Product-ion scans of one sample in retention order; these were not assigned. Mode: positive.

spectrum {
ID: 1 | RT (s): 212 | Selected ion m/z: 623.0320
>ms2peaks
229.1314 = 41
289.9253 = 46
331.9385 = 58
351.9464 = 55
393.9617 = 143
413.9690 = 87
415.9644 = 101
455.9807 = 130
475.9878 = 163
477.9833 = 306
540.0033 = 846
541.0061 = 84
558.0153 = 261
623.0319 = 999
}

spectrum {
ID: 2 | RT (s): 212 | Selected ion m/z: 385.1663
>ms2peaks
70.0129 = 61
110.0299 = 114
120.0396 = 58
128.0717 = 43
129.0627 = 90
136.0398 = 59
144.0464 = 41
155.0577 = 47
163.0861 = 41
190.0944 = 69
255.0915 = 155
301.1072 = 45
311.0844 = 49
385.1663 = 999
}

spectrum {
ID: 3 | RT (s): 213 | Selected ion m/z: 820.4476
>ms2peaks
70.0137 = 52
136.0395 = 52
147.0410 = 108
217.1079 = 54
227.0821 = 57
244.1075 = 999
245.1105 = 145
337.2113 = 52
365.2059 = 59
656.3328 = 70
657.3323 = 51
}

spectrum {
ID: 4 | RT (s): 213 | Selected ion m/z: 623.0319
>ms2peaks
331.9404 = 67
351.9476 = 62
393.9616 = 127
413.9666 = 83
415.9641 = 90
455.9810 = 126
457.9781 = 50
475.9875 = 152
477.9846 = 231
540.0024 = 728
541.0071 = 85
558.0148 = 261
623.0323 = 999
}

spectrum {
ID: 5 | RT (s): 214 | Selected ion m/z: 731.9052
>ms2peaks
116.0300 = 270
183.1203 = 107
187.1156 = 999
188.1188 = 94
211.1190 = 142
215.1145 = 450
216.1176 = 90
217.0598 = 69
229.1290 = 63
316.1709 = 89
326.1950 = 135
360.1810 = 66
361.1815 = 62
431.2066 = 130
}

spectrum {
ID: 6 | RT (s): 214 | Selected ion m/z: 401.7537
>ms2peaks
70.0136 = 207
110.0292 = 161
166.0293 = 285
183.1204 = 111
223.1324 = 251
229.1313 = 727
234.1006 = 230
251.1297 = 999
252.1319 = 154
261.1164 = 132
279.1276 = 122
364.2229 = 660
365.2245 = 124
376.1872 = 392
}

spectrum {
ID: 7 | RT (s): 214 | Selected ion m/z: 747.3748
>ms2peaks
70.0126 = 127
86.0487 = 138
116.0294 = 144
120.0409 = 102
136.0383 = 108
213.0990 = 427
229.1299 = 109
233.1061 = 999
234.1084 = 146
261.1041 = 418
262.1028 = 133
372.1788 = 101
376.1760 = 387
377.1744 = 100
}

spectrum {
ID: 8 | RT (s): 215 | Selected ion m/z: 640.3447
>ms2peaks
70.0143 = 131
110.0303 = 172
116.0296 = 141
120.0419 = 149
211.1552 = 999
212.1548 = 259
229.1313 = 237
230.0901 = 175
239.1521 = 614
263.1201 = 230
376.1597 = 161
402.2332 = 200
634.3318 = 390
635.3378 = 180
}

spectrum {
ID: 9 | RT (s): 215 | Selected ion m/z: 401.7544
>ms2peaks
70.0137 = 196
110.0293 = 168
166.0295 = 270
223.1317 = 298
229.1313 = 627
234.1007 = 203
251.1296 = 999
252.1328 = 143
261.1142 = 155
279.1276 = 115
364.2232 = 586
365.2270 = 129
376.1873 = 355
377.1894 = 110
}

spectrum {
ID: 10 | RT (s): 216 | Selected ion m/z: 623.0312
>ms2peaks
289.9258 = 41
331.9387 = 68
351.9457 = 72
393.9610 = 135
413.9669 = 80
415.9637 = 121
455.9818 = 156
457.9760 = 42
475.9873 = 157
477.9837 = 346
540.0031 = 771
541.0049 = 62
558.0139 = 276
623.0322 = 999
}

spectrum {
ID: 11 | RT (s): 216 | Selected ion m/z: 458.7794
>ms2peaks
70.0138 = 159
86.0490 = 75
110.0293 = 309
183.1195 = 64
223.1319 = 129
229.1318 = 999
230.1342 = 168
251.1294 = 191
330.1414 = 72
347.1706 = 270
365.1815 = 811
366.1854 = 182
367.1874 = 63
450.2722 = 59
}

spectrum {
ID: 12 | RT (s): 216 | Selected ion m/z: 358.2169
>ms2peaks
70.0141 = 154
86.0497 = 99
110.0298 = 119
112.0712 = 74
116.0305 = 410
136.0494 = 135
163.0426 = 81
234.1010 = 685
235.1030 = 89
249.1499 = 999
250.1530 = 119
277.1481 = 700
278.1506 = 145
292.9682 = 92
}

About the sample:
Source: Paenibacillus peoriae
Instrument: impact HD
Preparation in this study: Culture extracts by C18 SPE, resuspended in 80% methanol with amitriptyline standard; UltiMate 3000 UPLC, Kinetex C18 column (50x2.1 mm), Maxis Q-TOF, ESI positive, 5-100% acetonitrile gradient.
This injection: extract: methanol; strain: DSM 8320; setting: growth temperature 28 C; medium: DSMZ medium 830
Study: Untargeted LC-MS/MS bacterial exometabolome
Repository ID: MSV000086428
